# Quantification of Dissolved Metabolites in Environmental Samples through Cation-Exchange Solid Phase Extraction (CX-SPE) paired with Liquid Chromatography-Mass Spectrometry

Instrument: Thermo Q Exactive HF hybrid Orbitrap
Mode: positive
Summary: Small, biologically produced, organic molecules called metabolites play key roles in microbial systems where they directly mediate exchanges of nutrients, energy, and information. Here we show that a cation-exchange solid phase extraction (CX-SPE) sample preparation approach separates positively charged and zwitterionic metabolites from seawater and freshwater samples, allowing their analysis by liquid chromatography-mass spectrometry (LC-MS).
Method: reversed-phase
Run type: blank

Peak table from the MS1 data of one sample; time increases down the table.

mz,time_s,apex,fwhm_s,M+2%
227.135,526,2.8e5,3,-
279.232,526,2.3e5,3,-
239.070,526,2.2e5,3,-
157.029,526,1.7e5,241,-
355.245,526,1.1e5,3,-
315.253,526,9.8e4,3,-
295.133,526,1.4e5,8,-
389.058,526,8.1e4,3,-
167.070,526,3.6e5,4,-
292.191,526,2.7e5,3,-
196.052,526,1.6e5,3,-
187.047,527,3.1e5,3,-
102.092,527,2.5e5,53,-
332.059,527,2.1e5,3,-
105.034,527,1.8e5,4,-
275.068,527,1.7e5,3,-
149.060,527,1.2e5,4,-
293.588,527,1.2e5,3,-
338.077,527,9.9e4,3,-
298.144,527,9.4e4,3,-
265.053,527,9.3e4,3,-
179.058,527,8.4e4,2,-
292.573,527,2.1e5,2,-
124.041,527,1.1e5,6,-
269.118,527,1.1e5,2,-
222.493,527,8.8e4,5,-
364.076,527,8.4e4,3,-
335.128,527,1.1e5,4,-
216.096,528,2.0e5,3,-
169.009,528,8.4e4,312,-
235.112,529,3.0e5,4,-
342.191,529,2.2e5,3,-
281.175,529,8.7e4,3,-
353.215,529,9.1e4,3,-
265.122,529,8.1e4,3,-
261.185,530,1.7e5,4,-
230.248,530,1.2e5,8,-
247.169,531,1.4e5,4,-
283.133,531,1.3e5,5,-
279.102,531,9.1e4,3,-
348.127,531,2.5e5,3,-
399.210,531,1.7e5,3,-
325.051,531,1.7e5,3,-
303.069,532,2.0e5,3,-
320.095,532,1.7e5,3,-
289.144,532,1.0e5,5,-
331.191,532,1.3e5,5,-
253.126,532,2.3e5,4,-
194.554,532,1.6e5,4,-
271.097,532,1.4e5,4,-
249.185,532,9.9e4,3,-
111.021,533,4.3e5,19,-
245.117,533,1.4e5,6,-
235.169,533,1.1e5,4,-
188.563,534,3.8e5,2,-
283.097,536,8.2e4,3,-
269.117,536,5.3e5,3,-
251.107,536,2.6e5,4,-
261.058,536,1.5e5,3,-
339.153,536,2.0e5,6,-
239.107,537,1.1e5,3,-
362.124,537,9.5e4,6,-
315.190,537,1.1e5,2,-
308.259,537,1.1e5,12,-
359.243,538,9.7e4,3,-
135.097,538,1.9e5,3,-
192.096,538,1.7e5,3,-
314.185,538,4.9e5,3,-
474.210,538,2.6e5,8,-
250.180,538,2.4e5,3,-
188.563,539,3.7e5,7,-
207.174,539,1.1e5,4,-
219.117,540,5.1e5,3,-
319.133,540,2.1e5,4,-
247.169,541,1.7e5,5,-
403.133,541,1.1e5,3,-
210.056,541,1.0e5,3,-
222.583,541,4.2e5,3,-
300.160,541,1.2e5,5,-
181.557,541,9.7e4,3,-
195.070,541,4.1e5,3,-
367.086,541,3.2e5,3,-
215.583,541,1.1e5,3,-
253.126,542,2.9e5,4,-
216.096,542,1.4e5,90,-
207.580,542,9.1e4,4,-
437.044,542,9.0e4,8,-
298.184,542,8.9e4,4,-
223.075,543,1.4e5,3,-
343.133,543,1.0e5,3,-
255.102,544,2.6e5,4,-
318.281,544,8.3e4,4,-
153.033,544,1.1e5,121,-
153.993,545,8.4e4,322,-
453.148,545,4.6e5,3,-
188.563,545,3.4e5,4,-
436.122,545,2.0e5,3,-
515.095,545,9.0e4,2,-
209.190,546,1.5e5,5,-
295.133,546,1.2e5,4,-
251.107,547,1.0e5,3,-
208.615,547,9.4e4,4,-
272.259,547,1.0e5,7,-
271.097,547,8.2e4,6,-
263.107,547,4.1e5,3,-
393.286,548,2.3e5,3,-
376.260,548,1.6e5,3,-
272.222,548,1.2e5,3,-
245.117,548,8.7e4,3,-
102.092,550,2.3e5,26,-
460.212,550,1.3e5,3,-
229.123,551,1.0e5,3,-
234.185,551,8.8e4,7,-
261.149,551,2.3e5,3,-
103.032,551,2.2e5,344,-
339.153,552,3.3e5,4,-
303.159,552,1.2e5,3,-
331.133,553,2.4e5,6,-
295.191,553,1.9e5,4,-
431.192,553,1.4e5,3,-
259.165,553,9.2e4,4,-
448.218,553,4.0e5,3,-
440.171,553,2.0e5,5,-
289.176,553,1.6e5,4,-
476.250,553,1.3e5,3,-
334.234,553,1.1e5,4,-
453.174,553,1.0e5,3,-
269.117,554,1.7e5,3,-
251.107,554,1.5e5,3,-
253.086,555,1.6e5,4,-
188.563,555,3.7e5,9,-
106.029,556,9.0e4,184,-
111.021,556,4.1e5,7,-
253.122,557,9.3e4,3,-
289.144,558,1.4e5,5,-
95.050,558,3.3e5,9,-
460.194,559,1.3e5,5,-
111.021,559,3.9e5,2,-
249.127,559,1.1e5,3,-
91.030,560,8.6e4,73,-
259.133,560,8.5e4,4,-
272.259,562,4.6e5,4,-
498.176,563,1.2e5,5,-
111.021,563,4.3e5,10,-
188.563,563,3.4e5,1,-
304.191,563,1.9e5,4,-
247.169,564,5.7e5,5,-
255.138,565,9.3e4,3,-
348.217,566,3.4e5,3,-
202.070,566,1.6e5,3,-
222.583,566,3.7e5,3,-
328.191,566,2.9e5,3,-
305.115,566,2.7e5,3,-
382.057,566,4.6e5,5,10
170.096,566,1.3e5,5,-
188.563,568,4.0e5,8,-
288.253,568,2.3e5,4,-
95.050,568,3.3e5,56,-
488.226,568,2.6e5,6,-
301.180,568,2.2e5,3,-
294.210,568,8.4e4,3,-
392.243,569,2.9e5,3,-
303.159,569,8.7e4,7,-
472.212,569,1.2e5,4,-
437.175,569,1.0e5,4,-
278.248,569,2.4e5,10,-
124.041,570,1.2e5,61,-
168.016,571,5.7e5,390,-
436.270,571,1.3e5,3,-
410.052,571,1.0e5,4,-
410.160,571,8.6e4,4,-
265.180,571,8.5e4,4,-
229.159,572,1.2e5,3,-
315.196,574,1.6e5,4,-
430.202,574,2.0e5,4,-
259.133,574,1.7e5,3,-
267.091,574,1.1e5,4,-
94.547,574,8.2e4,6,-
102.092,575,2.3e5,6,-
568.348,575,9.5e4,3,-
514.317,575,3.4e5,3,-
171.006,575,2.5e5,383,-
268.109,575,1.3e5,2,-
214.253,575,9.5e4,5,-
281.138,575,9.2e4,3,-
135.081,575,8.3e4,3,-
437.194,575,3.3e5,3,-
119.086,575,1.5e5,3,-
247.596,575,1.2e5,3,-
453.168,575,8.6e4,3,-
279.138,576,1.3e5,3,-
111.021,576,4.2e5,6,-
102.092,576,2.3e5,7,-
222.583,577,3.2e5,3,-
206.599,577,8.6e4,3,-
305.115,577,8.3e4,3,-
233.154,578,1.2e5,3,-
188.563,578,3.1e5,2,-
227.112,578,1.0e5,3,-
277.216,578,1.0e5,5,-
